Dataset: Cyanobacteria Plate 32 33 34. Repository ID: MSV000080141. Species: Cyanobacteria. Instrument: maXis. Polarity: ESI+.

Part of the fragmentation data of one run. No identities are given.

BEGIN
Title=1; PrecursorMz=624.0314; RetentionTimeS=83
#m/z,Rel. Int.
269.9365,34
270.9868,32
331.9465,34
373.9602,36
393.9663,88
411.9801,37
415.9741,32
455.9848,32
475.9964,79
477.9908,72
540.0051,132
558.0117,44
622.0281,999
624.0306,38
END

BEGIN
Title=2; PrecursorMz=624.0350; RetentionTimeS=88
#m/z,Rel. Int.
285.9496,28
331.9549,31
351.9600,31
393.9682,102
413.9749,56
415.9718,34
475.9962,48
477.9920,69
540.0009,138
541.0176,33
558.0256,86
622.0290,999
622.1260,57
624.0306,40
END

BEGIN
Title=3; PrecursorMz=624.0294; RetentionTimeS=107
#m/z,Rel. Int.
269.9303,31
289.9418,31
331.9502,54
351.9594,51
393.9672,70
413.9734,67
415.9685,34
455.9862,38
457.9876,36
475.9965,49
477.9895,42
540.0012,177
622.0279,999
624.0303,34
END

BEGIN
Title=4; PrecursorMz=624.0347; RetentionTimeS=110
#m/z,Rel. Int.
230.9251,31
247.9340,31
291.9370,43
351.9617,52
393.9707,28
413.9832,46
415.9747,38
455.9905,68
475.9924,59
477.9885,63
540.0087,148
541.0046,39
558.0154,32
622.0289,999
END

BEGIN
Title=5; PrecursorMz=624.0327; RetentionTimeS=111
#m/z,Rel. Int.
191.0370,41
287.9494,41
331.9521,42
351.9544,61
393.9728,57
413.9810,45
415.9649,74
455.9872,39
457.9815,45
475.9886,54
477.9892,82
540.0042,138
558.0125,48
622.0292,999
END

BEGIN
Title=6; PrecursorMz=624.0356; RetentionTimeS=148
#m/z,Rel. Int.
290.9236,44
331.9533,44
351.9590,44
352.9435,54
353.9481,46
393.9696,82
413.9769,104
455.9839,54
475.9895,84
477.9818,97
478.9747,41
540.0048,105
558.0149,78
622.0295,999
END

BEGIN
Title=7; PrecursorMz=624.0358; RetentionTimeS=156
#m/z,Rel. Int.
227.9242,34
292.9125,36
329.9542,44
333.9514,41
393.9722,39
413.9739,43
415.9696,39
435.9872,34
455.9785,44
475.9930,70
477.9867,85
540.0061,130
558.0154,82
622.0302,999
END

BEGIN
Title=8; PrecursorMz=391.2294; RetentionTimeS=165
#m/z,Rel. Int.
149.0247,54
185.1158,106
186.1188,67
235.0665,72
389.2112,90
391.2307,999
END

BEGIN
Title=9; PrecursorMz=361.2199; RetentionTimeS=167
#m/z,Rel. Int.
163.1337,47
185.1132,90
197.1154,173
198.1206,71
317.1484,72
361.2199,999
END

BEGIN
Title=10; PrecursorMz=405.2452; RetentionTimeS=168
#m/z,Rel. Int.
119.0857,45
185.1155,124
327.1078,49
403.2298,62
405.2451,999
END

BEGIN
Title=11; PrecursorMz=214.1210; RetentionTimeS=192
#m/z,Rel. Int.
111.0451,44
214.1191,999
END

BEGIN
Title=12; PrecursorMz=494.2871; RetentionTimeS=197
#m/z,Rel. Int.
192.1348,59
214.1190,618
215.1224,85
218.0665,40
232.1311,136
291.1534,58
295.1099,44
303.1559,999
304.1603,96
305.1575,57
321.1625,85
413.2650,39
END

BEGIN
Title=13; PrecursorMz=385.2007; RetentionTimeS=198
#m/z,Rel. Int.
119.0483,166
147.0753,111
192.1370,999
193.1416,226
230.9602,53
385.2014,754
END

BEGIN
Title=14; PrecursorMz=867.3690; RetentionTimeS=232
#m/z,Rel. Int.
437.1964,196
438.1937,45
450.2527,31
453.1671,999
454.1709,232
455.1714,102
456.1615,40
457.1661,47
END

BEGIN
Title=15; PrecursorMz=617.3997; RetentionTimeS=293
#m/z,Rel. Int.
145.0230,98
149.0948,96
188.0759,66
205.1120,72
217.0806,116
246.1590,289
263.1617,83
309.2042,125
313.1736,146
331.1847,999
332.1894,163
333.2021,724
334.2069,130
347.2132,73
END

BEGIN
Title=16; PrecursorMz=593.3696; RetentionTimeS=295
#m/z,Rel. Int.
149.0926,243
150.1054,38
166.0961,53
195.0960,51
291.1974,56
309.2026,999
310.2055,146
311.2088,49
325.1697,83
341.1399,61
343.1777,82
344.1845,67
591.3212,58
END

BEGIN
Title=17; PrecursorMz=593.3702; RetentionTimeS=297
#m/z,Rel. Int.
207.0986,580
208.1032,45
235.1287,20
291.1932,53
307.1526,27
309.2029,999
310.2060,105
325.2340,28
343.1830,43
END

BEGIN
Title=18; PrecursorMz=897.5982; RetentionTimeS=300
#m/z,Rel. Int.
211.0643,389
229.0746,694
247.0840,675
307.1566,345
313.1714,145
325.1698,999
326.1713,263
343.1792,644
344.1808,234
383.1728,255
479.2681,420
575.3647,166
611.3823,393
612.3839,182
END

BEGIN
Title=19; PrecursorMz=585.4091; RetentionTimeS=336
#m/z,Rel. Int.
113.0927,19
129.0686,37
171.1126,21
271.2206,46
271.2650,31
272.2360,23
293.2079,646
294.2150,70
299.1964,29
315.1894,341
316.1927,93
317.2085,999
318.2101,163
319.2208,38
END

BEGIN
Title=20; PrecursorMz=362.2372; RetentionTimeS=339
#m/z,Rel. Int.
360.2366,326
362.2373,999
END

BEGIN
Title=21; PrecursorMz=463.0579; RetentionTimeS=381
#m/z,Rel. Int.
134.0969,996
135.1017,128
143.0255,307
179.0031,414
180.9991,229
188.0532,193
206.9962,209
208.9926,253
219.0941,999
220.0978,255
242.9729,520
244.9715,554
246.9646,179
463.0513,196
END

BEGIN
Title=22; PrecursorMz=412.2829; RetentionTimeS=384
#m/z,Rel. Int.
185.0794,576
198.0880,385
199.0912,80
217.0711,205
226.1166,75
268.1702,88
269.1743,235
284.1607,110
286.1770,108
298.1773,120
299.1786,83
301.1631,122
394.2693,227
412.2828,999
END

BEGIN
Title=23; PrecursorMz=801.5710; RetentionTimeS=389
#m/z,Rel. Int.
185.0809,60
217.0737,25
240.1318,33
282.1819,22
284.1687,26
298.1774,55
310.1772,999
311.1805,240
312.1840,35
394.2685,34
412.2815,691
412.3686,18
413.2841,217
414.2876,20
END

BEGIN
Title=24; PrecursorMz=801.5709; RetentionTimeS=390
#m/z,Rel. Int.
240.1382,51
298.1854,46
310.1772,860
311.1789,223
312.1760,62
394.2679,78
412.2263,36
412.2805,999
413.2831,247
414.2827,63
END

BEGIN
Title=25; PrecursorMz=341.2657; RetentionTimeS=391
#m/z,Rel. Int.
117.0680,81
119.0854,71
145.1024,45
215.1171,45
227.1779,57
241.1934,65
307.2005,80
339.2414,43
339.3080,76
341.2663,999
END

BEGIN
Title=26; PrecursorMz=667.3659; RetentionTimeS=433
#m/z,Rel. Int.
379.2230,36
425.2171,35
667.3638,999
END

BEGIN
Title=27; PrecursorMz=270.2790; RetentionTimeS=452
#m/z,Rel. Int.
109.1012,73
111.1158,44
123.1200,40
135.1190,88
137.1307,97
172.1016,73
211.2072,187
212.2037,66
229.2168,999
230.2197,246
247.2266,222
248.2297,106
268.2580,59
270.2785,859
END

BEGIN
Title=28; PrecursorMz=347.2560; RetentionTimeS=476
#m/z,Rel. Int.
133.0972,23
151.0976,60
309.1513,25
315.2300,405
316.2332,74
327.1617,54
345.2409,50
347.2551,999
END

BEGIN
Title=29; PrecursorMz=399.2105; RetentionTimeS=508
#m/z,Rel. Int.
254.0985,46
296.2935,67
399.2109,999
END

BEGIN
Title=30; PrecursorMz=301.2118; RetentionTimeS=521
#m/z,Rel. Int.
103.0730,42
123.1180,29
136.1251,45
146.1271,29
239.2396,32
240.2378,106
241.2431,33
257.2471,208
258.2508,505
259.2532,110
275.2570,46
276.2637,104
277.2610,34
301.2110,999
END

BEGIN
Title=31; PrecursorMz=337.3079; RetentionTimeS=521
#m/z,Rel. Int.
257.2420,44
335.1247,61
335.2259,50
337.3066,999
END

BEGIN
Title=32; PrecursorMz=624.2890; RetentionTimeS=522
#m/z,Rel. Int.
274.9339,77
290.9286,72
331.9476,65
415.9703,75
475.9913,101
485.2377,75
531.2375,66
540.0038,156
549.2490,157
550.2505,93
559.2364,87
591.2532,115
622.0291,999
624.2832,186
END

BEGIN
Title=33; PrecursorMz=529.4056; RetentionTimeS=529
#m/z,Rel. Int.
445.2043,90
448.2403,80
456.2287,106
461.2401,103
471.1745,144
471.2555,145
487.2438,78
489.2665,114
499.2188,97
500.2209,223
505.2651,117
515.2430,999
518.2309,103
529.4051,475
END

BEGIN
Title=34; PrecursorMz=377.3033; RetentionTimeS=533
#m/z,Rel. Int.
189.0060,427
199.0306,252
301.1412,302
339.1796,749
357.1948,317
377.3015,999
END

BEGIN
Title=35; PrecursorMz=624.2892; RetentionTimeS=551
#m/z,Rel. Int.
485.2398,95
499.2144,121
503.2434,263
508.2759,92
535.2682,213
540.0082,94
545.2523,670
546.2571,127
564.2737,104
573.2446,194
605.2739,233
606.2728,152
622.0269,999
624.2891,807
END

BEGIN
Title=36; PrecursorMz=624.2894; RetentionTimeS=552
#m/z,Rel. Int.
485.2416,138
503.2384,134
508.2831,133
540.0096,155
545.2575,493
546.2529,115
558.0219,120
564.2713,148
573.2519,202
574.2594,110
605.2805,134
621.3920,122
622.0295,999
624.2859,606
END

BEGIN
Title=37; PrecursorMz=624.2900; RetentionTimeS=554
#m/z,Rel. Int.
393.9719,120
477.2337,129
486.2038,154
503.2374,143
536.2850,132
545.2524,624
546.2604,214
573.2473,182
574.2554,133
605.2734,214
621.3795,144
622.0270,999
622.3940,125
624.2891,401
END

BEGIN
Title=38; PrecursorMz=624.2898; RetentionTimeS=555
#m/z,Rel. Int.
459.2192,83
460.2214,82
475.2087,83
486.2093,97
504.2483,77
535.2673,124
545.2549,919
546.2600,358
564.2706,109
573.2488,450
574.2524,112
605.2750,340
622.0289,434
624.2874,999
END

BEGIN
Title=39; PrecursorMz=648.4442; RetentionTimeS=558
#m/z,Rel. Int.
200.1659,29
254.1060,28
372.2019,35
645.2587,52
646.2704,51
648.4435,999
END

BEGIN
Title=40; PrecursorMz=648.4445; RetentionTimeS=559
#m/z,Rel. Int.
645.2690,48
648.4429,999
END

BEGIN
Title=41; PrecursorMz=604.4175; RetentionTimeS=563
#m/z,Rel. Int.
200.1669,27
255.1492,64
282.1728,43
492.2888,33
602.4717,28
604.4172,999
END

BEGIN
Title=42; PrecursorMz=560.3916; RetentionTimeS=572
#m/z,Rel. Int.
213.1661,64
560.3920,999
END

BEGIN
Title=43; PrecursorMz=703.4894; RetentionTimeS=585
#m/z,Rel. Int.
216.1407,999
217.1486,142
218.1328,83
329.2426,43
341.1467,38
472.3345,36
607.4049,59
686.4745,55
703.4907,47
END

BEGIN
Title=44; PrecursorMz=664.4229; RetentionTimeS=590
#m/z,Rel. Int.
171.1475,25
216.1424,119
217.1455,129
218.1375,160
219.1428,37
337.1646,22
449.2888,401
450.2953,145
451.2996,33
451.3137,26
475.3028,311
476.3082,95
604.4071,21
664.4235,999
END

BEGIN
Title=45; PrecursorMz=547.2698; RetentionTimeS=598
#m/z,Rel. Int.
447.1846,84
460.2632,93
475.2116,120
476.2199,152
477.2302,143
487.2470,91
488.2487,77
489.2318,124
504.2524,172
505.2527,88
516.2468,140
519.2666,85
532.2480,89
547.2687,999
END

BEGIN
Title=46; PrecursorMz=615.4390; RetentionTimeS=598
#m/z,Rel. Int.
160.0787,68
216.1423,999
217.1445,239
218.1377,114
329.2390,68
598.4089,69
END

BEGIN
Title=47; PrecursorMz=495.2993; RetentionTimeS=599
#m/z,Rel. Int.
268.1149,62
268.3048,53
413.2573,49
414.2700,149
415.2761,62
495.3000,999
END

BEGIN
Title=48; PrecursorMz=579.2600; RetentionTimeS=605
#m/z,Rel. Int.
240.0825,113
421.2413,84
434.2467,76
452.2188,133
477.2505,76
503.2446,390
504.2462,81
505.2543,79
507.2729,181
535.2677,84
536.2770,135
576.3800,186
577.3790,138
579.2599,999
END

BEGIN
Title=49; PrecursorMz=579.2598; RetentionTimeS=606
#m/z,Rel. Int.
240.0858,157
361.2335,82
422.2419,81
452.2183,155
488.2260,94
503.2422,191
504.2440,120
535.2703,197
536.2737,104
551.2618,114
576.3766,147
577.3740,96
577.5265,86
579.2609,999
END

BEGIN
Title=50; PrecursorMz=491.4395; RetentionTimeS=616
#m/z,Rel. Int.
242.2790,502
318.7957,517
326.8220,589
451.3479,372
453.7897,459
487.8080,338
489.8067,323
491.4411,999
END

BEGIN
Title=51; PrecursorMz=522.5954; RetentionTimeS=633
#m/z,Rel. Int.
521.4169,52
522.5975,999
522.6942,67
END

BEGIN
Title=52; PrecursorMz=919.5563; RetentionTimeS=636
#m/z,Rel. Int.
116.0817,80
117.0888,120
157.1019,83
161.1135,88
208.1312,95
388.2458,85
504.3227,131
591.2606,379
592.2668,201
677.2987,233
678.2970,175
737.5003,82
782.5270,85
919.5575,999
END

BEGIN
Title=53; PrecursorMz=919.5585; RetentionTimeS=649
#m/z,Rel. Int.
476.2550,122
503.2453,66
504.2476,76
531.2399,253
532.2399,67
559.2347,189
591.2611,999
592.2629,569
593.2656,107
659.2872,229
660.2908,84
677.2989,248
678.2971,138
919.5581,902
END

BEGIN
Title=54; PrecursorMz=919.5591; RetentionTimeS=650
#m/z,Rel. Int.
504.2476,87
518.2272,65
531.2373,271
532.2451,87
559.2372,242
560.2377,96
591.2606,999
592.2644,382
593.2678,96
659.2840,162
660.2924,105
677.2980,263
678.3041,119
919.5570,990
END

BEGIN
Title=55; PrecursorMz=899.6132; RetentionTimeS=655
#m/z,Rel. Int.
157.1208,140
460.2246,148
515.2386,207
519.2372,373
520.2452,999
521.2456,274
547.2731,178
593.2718,232
606.2847,847
607.2888,267
635.2842,181
869.5561,219
885.5529,215
886.5578,369
END

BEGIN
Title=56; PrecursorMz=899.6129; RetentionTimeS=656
#m/z,Rel. Int.
492.2500,164
519.2394,196
520.2433,999
548.2787,103
563.3751,106
575.2650,132
593.2726,210
605.3889,101
606.2822,955
607.2866,101
635.2878,123
679.4496,122
885.5493,116
886.5607,175
END

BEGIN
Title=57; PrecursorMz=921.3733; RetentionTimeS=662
#m/z,Rel. Int.
161.1154,84
389.2487,84
591.2580,460
592.2629,192
593.2603,127
622.2786,112
659.2769,126
665.4526,91
677.2966,296
678.2983,221
917.5720,88
918.6085,104
919.5574,999
919.6500,92
END

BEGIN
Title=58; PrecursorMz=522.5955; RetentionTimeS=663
#m/z,Rel. Int.
270.3139,65
522.5955,999
END

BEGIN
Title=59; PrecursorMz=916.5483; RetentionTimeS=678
#m/z,Rel. Int.
143.1102,119
161.1176,120
172.0966,193
175.1331,140
215.1430,108
254.1004,999
255.1015,194
591.2637,134
604.2631,105
622.2766,109
685.4349,462
685.5441,101
686.4365,186
916.5518,270
END

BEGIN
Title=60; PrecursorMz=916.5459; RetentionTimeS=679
#m/z,Rel. Int.
117.0881,85
172.0965,306
174.1040,94
201.1328,98
233.1762,84
254.0993,999
255.1026,294
592.2550,81
627.4205,129
637.2944,84
685.4343,270
686.4390,203
781.5039,97
916.5479,218
END

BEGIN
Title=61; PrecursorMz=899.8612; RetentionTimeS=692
#m/z,Rel. Int.
108.0837,165
117.0897,238
161.1164,253
515.2419,229
520.2465,231
575.2645,833
576.2623,159
661.3024,999
662.3051,150
665.4537,146
744.5204,148
767.5042,247
897.7034,151
899.8693,165
END

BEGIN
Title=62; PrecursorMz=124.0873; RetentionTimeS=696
#m/z,Rel. Int.
107.0591,52
124.0868,999
END

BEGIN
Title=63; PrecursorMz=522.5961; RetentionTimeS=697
#m/z,Rel. Int.
521.4771,37
522.4487,56
522.5515,97
522.5976,999
END

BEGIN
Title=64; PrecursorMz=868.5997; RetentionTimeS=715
#m/z,Rel. Int.
117.0892,274
155.1073,233
351.2212,233
431.2791,321
505.3347,296
533.2546,462
592.2644,635
593.2759,999
594.2819,422
678.4692,249
679.4578,373
680.4576,242
782.5449,251
853.5983,249
END

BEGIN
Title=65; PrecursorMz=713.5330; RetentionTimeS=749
#m/z,Rel. Int.
186.1248,57
226.9519,88
366.7254,48
369.2244,51
402.2610,51
511.8400,55
517.3395,49
563.3746,48
598.3949,57
652.4352,51
713.5324,999
END
